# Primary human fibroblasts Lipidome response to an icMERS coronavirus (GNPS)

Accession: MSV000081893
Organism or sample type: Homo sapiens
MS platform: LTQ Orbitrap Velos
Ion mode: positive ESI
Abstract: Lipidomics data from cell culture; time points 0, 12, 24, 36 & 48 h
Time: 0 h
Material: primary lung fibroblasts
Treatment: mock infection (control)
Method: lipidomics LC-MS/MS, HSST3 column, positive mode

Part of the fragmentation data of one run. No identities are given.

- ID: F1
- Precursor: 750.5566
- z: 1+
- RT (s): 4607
m/z|relative abundance
361.3374|15
364.2797|100
387.4145|34
390.3219|70
392.3962|23
446.4583|8
466.4735|10
506.4995|8
520.9636|8
522.3863|8
626.5924|9
662.5697|9
663.6974|9
690.7866|18
692.5181|30
707.6185|27
714.7017|18
719.5245|9
731.6019|16
732.7904|100
733.7871|44
734.6851|12
END

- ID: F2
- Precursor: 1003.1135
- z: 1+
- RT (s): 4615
m/z|relative abundance
99.0464|28
106.8907|34
121.0686|27
134.1180|24
184.0720|100
185.0134|25
217.1902|25
309.7108|29
406.9138|29
424.2838|27
476.1765|28
698.7861|28
762.6657|29
778.7241|26
905.3309|34
961.8646|30
END

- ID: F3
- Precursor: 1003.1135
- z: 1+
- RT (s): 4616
m/z|relative abundance
565.7694|12
576.7010|16
634.9020|10
759.6841|14
765.2642|11
883.4210|13
890.0457|11
899.6464|19
906.2491|13
915.5051|16
917.8849|19
941.9722|10
943.0272|16
943.8828|24
944.8597|13
957.9706|13
959.9387|9
968.0027|12
971.0502|14
985.2872|100
986.2158|94
994.0778|19
END

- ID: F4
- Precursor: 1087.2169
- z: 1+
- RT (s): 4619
m/z|relative abundance
483.4745|10
606.9672|8
688.5775|9
718.7937|12
728.1427|10
774.8058|9
783.7780|11
798.9077|10
912.8752|12
954.5612|10
999.0901|9
1011.1449|10
1013.2518|10
1017.6101|10
1028.0358|31
1029.1230|14
1030.0554|11
1037.2122|11
1052.0518|11
1058.1544|18
1069.3158|100
1070.2606|93
END

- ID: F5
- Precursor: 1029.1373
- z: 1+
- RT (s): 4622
m/z|relative abundance
253.1760|5
602.6960|3
656.2419|4
681.4345|2
688.8231|3
731.0352|2
755.9954|2
822.8009|3
855.0114|2
883.1680|3
944.9780|2
948.5605|3
954.9950|4
969.1890|9
970.0184|8
971.1311|5
982.0516|4
983.1642|4
993.1022|5
997.3489|2
1011.0341|69
1012.2307|100
END

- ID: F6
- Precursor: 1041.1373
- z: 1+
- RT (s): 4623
m/z|relative abundance
105.9588|6
107.0819|6
109.1002|9
183.9503|5
184.0736|11
240.1409|7
260.9562|7
385.9606|6
399.2681|8
430.0885|7
493.8380|7
556.3788|7
797.0010|6
895.2196|7
984.1094|7
1041.1405|100
END

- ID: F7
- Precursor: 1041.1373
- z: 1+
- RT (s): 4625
m/z|relative abundance
519.7991|5
603.8146|10
693.5692|5
771.8469|6
795.7271|6
829.5002|9
899.1926|6
908.1248|9
943.1244|10
952.6334|6
953.2377|6
980.0183|7
981.1039|34
982.0701|11
983.0428|10
997.9567|6
999.1261|6
1005.4941|22
1006.4611|17
1011.1520|12
1023.3529|100
1024.3271|55
END

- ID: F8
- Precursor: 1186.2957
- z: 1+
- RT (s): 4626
m/z|relative abundance
551.2747|18
610.7592|20
638.7875|18
761.8314|22
804.8297|20
815.2040|25
901.0631|22
944.2339|20
997.3453|23
1102.1833|57
1103.2390|39
1115.1766|21
1127.5758|59
1128.8505|32
1131.7432|19
1137.4299|27
1139.3567|18
1142.2852|44
1151.3151|22
1152.2241|29
1169.4895|100
1170.6334|46
END

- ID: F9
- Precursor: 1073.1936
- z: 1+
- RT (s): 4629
m/z|relative abundance
255.2261|7
410.3777|7
602.9463|5
759.1869|9
787.2535|7
819.5278|6
891.2802|7
975.1958|12
976.3556|5
985.0150|7
988.2208|11
995.9928|5
1009.1025|6
1013.2219|8
1014.1527|8
1015.0300|13
1037.3074|6
1038.0077|5
1039.5822|10
1054.0940|10
1055.3698|68
1056.3081|100
END

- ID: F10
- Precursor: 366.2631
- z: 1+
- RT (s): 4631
m/z|relative abundance
125.1623|4
137.0782|6
138.1481|5
151.8723|6
170.1915|5
202.1541|5
240.8540|5
266.2748|4
268.1183|5
292.3327|7
303.2041|8
306.2289|28
308.0657|10
310.3260|6
320.3561|8
322.3748|5
324.3198|17
330.8559|15
338.3181|6
344.8914|5
348.3421|100
349.2933|46
END

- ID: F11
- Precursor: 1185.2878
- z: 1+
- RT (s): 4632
m/z|relative abundance
476.2587|11
495.6580|12
638.7045|11
739.9296|13
832.5123|14
858.1493|13
878.7091|18
960.2849|11
973.2740|13
1040.3674|25
1061.2318|11
1065.1030|11
1066.1337|13
1088.3831|31
1120.4487|10
1123.3513|17
1125.2422|23
1149.3741|17
1152.8655|12
1158.1836|16
1167.4458|100
1168.3547|61
END

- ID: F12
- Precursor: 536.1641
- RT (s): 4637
m/z|relative abundance
147.0648|3
149.0443|44
167.0548|14
221.0834|10
223.0627|10
225.0412|2
239.0938|7
281.0501|59
297.0814|2
299.0607|100
320.9181|2
326.9645|3
341.0164|9
344.9750|14
355.0677|2
358.8459|1
359.0272|16
415.0351|57
417.8559|6
451.8596|1
476.8685|12
503.1049|9
END

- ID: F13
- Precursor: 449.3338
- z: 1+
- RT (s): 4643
m/z|relative abundance
85.0979|9
141.0866|29
142.1417|29
143.1683|8
277.2711|4
289.3434|23
290.1903|32
291.1523|51
307.2408|5
308.2436|14
309.2611|22
321.3035|6
361.3562|6
389.3926|12
391.2932|16
393.2712|6
403.3493|7
404.2029|4
421.4649|4
431.4218|100
432.3570|17
433.1486|15
END

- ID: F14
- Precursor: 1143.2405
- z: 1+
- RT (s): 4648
m/z|relative abundance
369.1985|9
474.3469|5
764.1124|9
800.9124|7
829.0343|7
841.2673|6
891.8550|14
944.1752|13
977.0819|7
1006.5624|7
1013.2410|10
1015.2889|9
1046.0397|7
1062.3881|9
1066.3842|5
1069.9574|9
1103.1837|6
1107.1655|13
1109.8199|10
1121.6831|10
1125.4233|56
1126.4907|100
END

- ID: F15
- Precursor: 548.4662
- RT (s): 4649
m/z|relative abundance
133.0854|100
177.1114|68
221.1172|64
264.2648|60
305.1079|65
305.1310|55
339.9138|56
495.2534|78
END

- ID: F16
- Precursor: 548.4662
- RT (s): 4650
m/z|relative abundance
289.2530|9
339.4013|10
361.3065|8
362.4045|9
417.3725|17
418.3371|11
461.4202|12
463.4594|9
473.7269|8
475.3543|71
487.3674|10
488.7275|8
489.4009|9
490.4982|23
491.5865|8
504.4012|8
505.2807|9
513.3969|15
530.5241|80
531.5225|100
532.7046|12
540.1077|11
END

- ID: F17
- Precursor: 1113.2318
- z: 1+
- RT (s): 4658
m/z|relative abundance
607.4869|14
697.2031|14
789.0654|12
790.7966|12
815.1689|19
828.7578|12
848.9884|17
860.7557|28
971.1490|15
995.0842|12
996.0621|12
1005.5818|17
1023.2803|13
1026.3256|14
1053.2122|61
1065.9429|15
1071.2719|29
1081.9191|13
1083.3342|14
1095.3108|100
1096.0160|55
1104.2374|23
END

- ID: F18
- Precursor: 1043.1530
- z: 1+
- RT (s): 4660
m/z|relative abundance
426.4313|8
662.9047|10
724.6750|9
799.8689|7
905.9623|11
913.2592|11
953.2930|8
954.7729|14
964.7866|7
971.4005|7
981.4618|19
983.0349|25
984.1073|12
985.1414|11
990.2831|8
993.6127|8
1008.1525|13
1013.0969|9
1014.2794|9
1024.6077|15
1025.3447|79
1026.2461|100
END

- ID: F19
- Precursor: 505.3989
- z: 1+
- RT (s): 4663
m/z|relative abundance
109.0369|4
221.1857|4
253.0014|4
265.2137|6
281.0805|8
282.0488|4
283.1269|9
327.2874|4
343.1058|6
357.2088|7
409.6599|5
417.1994|23
431.2180|9
445.3842|20
446.2466|4
447.3483|20
459.4027|5
462.3689|6
487.5282|100
488.4634|18
489.2910|4
496.9907|22
END

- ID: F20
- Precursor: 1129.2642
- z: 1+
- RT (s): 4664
m/z|relative abundance
353.3615|2
517.5663|3
736.6660|2
761.6390|2
794.7292|3
831.1425|2
841.3134|3
908.0507|2
932.9666|2
947.0621|3
972.4070|2
1011.3325|2
1019.5894|2
1039.9136|2
1069.1414|5
1070.0670|3
1086.4927|3
1091.4904|2
1093.1110|2
1111.2914|14
1112.1954|3
1129.2617|100
END

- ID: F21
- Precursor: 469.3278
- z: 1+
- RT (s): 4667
m/z|relative abundance
213.1899|10
287.0945|10
329.3203|38
337.3011|13
385.2875|15
408.2718|12
409.2974|48
411.3546|32
433.4411|20
434.3016|10
450.4922|16
451.4082|100
452.4142|88
453.3112|11
455.2364|19
460.8840|14
END

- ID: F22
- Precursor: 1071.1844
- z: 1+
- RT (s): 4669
m/z|relative abundance
356.3515|6
499.5919|4
592.7930|5
661.5951|4
669.7649|4
697.3989|5
771.2468|4
796.8823|5
920.8286|4
951.0073|7
958.3599|4
983.9368|4
995.9890|4
997.9376|5
1011.2058|9
1011.9218|6
1013.9921|4
1025.9146|4
1034.6749|4
1040.7833|4
1053.1302|58
1054.2805|100
END

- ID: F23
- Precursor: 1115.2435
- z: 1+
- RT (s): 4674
m/z|relative abundance
316.1608|9
493.0736|10
559.4353|12
730.9950|11
802.6987|12
861.6808|8
889.1260|14
905.7738|17
984.6033|21
987.6517|11
1011.7272|16
1017.5198|13
1051.9489|10
1055.1575|44
1057.9393|27
1059.1237|10
1070.9479|15
1072.1351|26
1097.3561|100
1098.1829|9
1100.4509|26
1110.2521|32
END

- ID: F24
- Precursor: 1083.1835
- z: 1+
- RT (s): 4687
m/z|relative abundance
181.8005|5
184.0723|17
204.8829|6
291.8121|5
430.4534|7
614.2678|5
688.1746|7
748.6036|6
777.0928|6
910.0263|6
945.8964|7
1083.1869|100
END

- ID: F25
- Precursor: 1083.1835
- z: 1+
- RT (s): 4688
m/z|relative abundance
583.5310|12
742.3369|9
797.7533|16
807.8938|7
831.8748|12
880.0898|10
895.5375|6
920.9045|7
923.1256|8
965.2848|14
981.2410|12
995.2384|10
1009.0880|6
1023.1757|40
1024.2141|13
1025.1984|14
1047.2462|19
1048.3660|32
1053.3973|24
1054.4672|14
1065.3782|100
1066.4518|47
END

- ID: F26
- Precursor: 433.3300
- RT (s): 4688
m/z|relative abundance
98.9839|100
100.9880|1
109.1007|2
149.0233|2
208.9521|11
210.9491|14
320.9171|1
322.9152|1
END

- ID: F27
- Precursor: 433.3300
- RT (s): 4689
m/z|relative abundance
127.0686|12
141.1248|15
148.9619|4
154.1454|2
208.9583|10
210.9502|11
275.2610|25
289.1334|32
293.2548|5
307.1378|9
318.9526|13
320.9313|100
321.9074|7
322.9185|83
324.0022|3
345.1237|3
373.2726|4
375.2684|5
377.3292|2
397.2743|2
415.4039|24
416.2630|16
END

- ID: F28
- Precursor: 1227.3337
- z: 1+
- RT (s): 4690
m/z|relative abundance
357.2789|11
444.4624|10
608.1877|11
758.3475|10
831.9141|12
918.6456|9
969.0272|12
973.1149|15
995.0355|10
1015.8818|10
1037.1622|17
1050.2040|10
1129.3314|16
1142.1530|27
1153.4987|11
1177.8834|10
1192.5872|23
1195.0156|10
1209.4622|100
1210.5228|53
1211.8318|10
1219.2245|22
END

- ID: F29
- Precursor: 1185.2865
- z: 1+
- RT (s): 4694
m/z|relative abundance
609.7987|10
613.6691|4
677.8412|5
690.9693|5
792.9211|4
799.8251|11
838.9288|7
850.9806|4
1017.1964|5
1018.3292|5
1049.2341|4
1054.7070|5
1096.9707|5
1101.1229|4
1125.1215|4
1126.0201|19
1142.8818|4
1153.4889|5
1154.3030|4
1167.3654|54
1168.4186|100
1177.2953|11
END

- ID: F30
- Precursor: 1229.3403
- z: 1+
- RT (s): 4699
m/z|relative abundance
325.2986|8
442.3876|7
612.4666|9
626.8656|15
645.7937|7
652.6791|20
754.9375|10
785.3363|14
788.7484|19
863.9711|14
884.1998|13
896.0157|8
991.2335|10
1045.9476|10
1070.7185|10
1087.7924|11
1089.3563|12
1110.9806|8
1180.0973|9
1199.2369|25
1211.5081|100
1212.4066|75
END
